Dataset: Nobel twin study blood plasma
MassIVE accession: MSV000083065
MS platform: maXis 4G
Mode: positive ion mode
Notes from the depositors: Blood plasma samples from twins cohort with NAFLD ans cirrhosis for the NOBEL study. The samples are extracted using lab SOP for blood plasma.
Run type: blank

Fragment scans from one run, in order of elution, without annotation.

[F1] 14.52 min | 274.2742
80.9477 15
102.0881 3
107.0891 3
203.0859 3
204.1259 3
216.1135 4
254.2461 10
256.2591 10
271.1834 4
274.2757 100

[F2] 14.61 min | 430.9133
86.0959 5
90.9771 25
158.9648 26
184.0772 5
205.0084 4
223.0313 5
226.9524 100
251.0382 5
268.0672 4
361.1682 10

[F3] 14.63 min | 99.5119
78.9976 5
83.9975 5
88.0047 52
89.0021 15
97.0094 100
98.0062 19

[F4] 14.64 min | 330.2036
124.0849 29
125.0703 13
149.0726 10
165.1173 23
207.0928 9
207.1240 100
208.1246 10
258.8660 10
286.8867 10
330.2080 14

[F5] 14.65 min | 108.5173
78.9980 44
85.0054 35
88.0030 77
97.0104 100
97.9983 35
106.0145 58

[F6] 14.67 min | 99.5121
78.9982 16
83.9966 5
88.0042 60
89.0019 11
97.0093 100
98.0070 21

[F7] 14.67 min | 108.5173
79.0014 15
80.9415 14
83.9961 20
87.0035 18
88.0031 56
89.0089 14
97.0100 67
98.0117 100
106.0165 57
107.0172 39

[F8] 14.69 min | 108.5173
78.9999 26
87.0042 13
88.0039 35
96.0136 13
97.0095 43
98.0130 100
100.0142 13
106.0154 15
106.0376 11
107.0169 57

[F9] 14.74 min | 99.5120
78.9958 5
87.0044 6
88.0038 39
88.0292 5
88.0928 9
89.0028 9
96.0333 11
97.0093 100
97.0257 15
98.0074 19

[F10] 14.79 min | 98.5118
77.0118 11
77.9978 17
82.9952 8
86.0077 8
87.0034 100
88.0042 36
88.0238 9
96.0092 76
96.0346 9
97.0080 22

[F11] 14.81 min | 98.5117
77.9987 9
78.9985 10
82.9992 10
87.0037 100
88.0037 20
89.0028 12
89.9635 9
90.9484 7
96.0086 42
97.0104 31

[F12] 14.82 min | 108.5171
77.9985 14
86.0089 7
87.0038 100
89.0017 4
96.0100 30
97.0282 5
98.0174 5
99.0098 9
99.9503 7
106.0317 6

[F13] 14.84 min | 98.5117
76.0175 5
77.0005 4
77.9985 22
82.9955 7
87.0036 100
88.0059 4
89.0020 4
96.0092 45
96.0325 6
97.0105 6

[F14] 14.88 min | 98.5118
77.9981 21
87.0034 100
88.0033 7
96.0092 55
97.0078 4

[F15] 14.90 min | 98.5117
77.9982 27
78.9983 4
86.0064 6
87.0037 100
96.0085 72
96.9972 4

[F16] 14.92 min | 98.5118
77.9980 22
82.9964 6
86.0050 5
87.0034 100
95.0122 6
96.0092 84

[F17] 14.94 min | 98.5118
77.9979 18
87.0041 100
96.0091 92
97.0096 7

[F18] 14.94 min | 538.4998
95.0084 30
150.9633 19
415.3639 17
453.9556 18
498.4909 100
499.0055 27
507.4978 67
508.0106 27
512.7372 19
519.0060 19

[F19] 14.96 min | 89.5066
77.9988 33
81.9378 5
82.9972 5
86.0051 8
87.0041 100

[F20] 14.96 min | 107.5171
77.9986 17
81.9367 12
86.0067 11
87.0036 100
88.9297 4
96.0087 39
99.0129 5
99.9489 8

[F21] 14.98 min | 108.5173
77.9986 29
81.9368 10
82.9966 5
86.0081 4
87.0038 100
88.9322 4
90.9474 5
96.0090 35
99.9479 9

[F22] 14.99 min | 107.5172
77.9985 35
81.9374 9
86.0067 21
87.0035 100
88.9327 14
96.0084 35
98.0135 7
99.0127 16
99.9494 7
105.9349 10

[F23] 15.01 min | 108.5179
77.9989 18
81.9372 7
82.9952 6
87.0038 100
88.9313 5
96.0090 32
99.9481 9
105.0144 5

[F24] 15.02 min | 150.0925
89.9080 17
89.9388 19
104.0047 17
116.9761 44
119.0187 21
121.0260 17
126.9457 17
130.9685 100
141.9572 23
150.0904 33

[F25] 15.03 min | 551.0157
115.9602 15
508.9866 7
527.0002 90
527.5036 22
529.5058 7
537.5023 8
538.5077 100
539.0074 31
539.5089 17
540.0107 7
